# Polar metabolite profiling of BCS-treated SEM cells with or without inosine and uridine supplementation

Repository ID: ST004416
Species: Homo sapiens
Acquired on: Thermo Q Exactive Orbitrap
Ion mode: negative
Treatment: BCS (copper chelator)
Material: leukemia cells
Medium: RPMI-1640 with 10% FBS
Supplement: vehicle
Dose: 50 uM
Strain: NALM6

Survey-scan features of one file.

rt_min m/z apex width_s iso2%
8.96 229.036 2.5e5 26 -
8.96 363.108 2.4e5 18 -
8.96 259.977 2.1e5 20 -
8.96 125.008 1.9e5 13 -
8.96 374.053 1.4e5 8 -
8.98 267.072 1.0e6 18 -
8.98 249.062 8.7e5 16 -
8.98 88.988 6.0e5 34 -
8.98 295.885 2.8e5 26 -
8.98 297.883 2.5e5 18 -
8.98 329.052 1.9e5 12 -
8.98 322.980 1.8e5 21 -
8.98 510.078 1.6e5 14 -
8.98 279.061 1.5e5 10 -
9.00 427.025 6.5e5 15 -
9.00 467.085 4.0e5 30 -
9.00 311.062 3.3e5 28 -
9.00 165.021 2.6e5 77 -
9.00 242.177 2.3e5 17 -
9.00 598.036 1.5e5 8 -
9.00 137.037 1.4e5 13 -
9.02 313.044 1.8e6 13 -
9.02 392.052 1.8e6 32 -
9.02 110.026 1.1e6 171 -
9.02 377.053 3.8e5 15 -
9.02 346.056 3.4e5 18 -
9.02 189.041 2.5e5 17 -
9.02 238.979 2.2e5 25 -
9.02 275.013 2.1e5 25 -
9.04 294.049 1.1e6 13 -
9.04 339.959 6.3e5 20 -
9.04 511.074 5.8e5 15 -
9.04 335.043 4.9e5 40 -
9.04 327.034 2.0e5 16 -
9.04 151.005 1.7e5 22 -
9.06 73.029 1.8e6 7 -
9.06 331.048 1.1e6 10 -
9.06 529.085 6.3e5 13 -
9.06 409.007 2.3e5 23 -
9.06 312.172 1.4e5 9 -
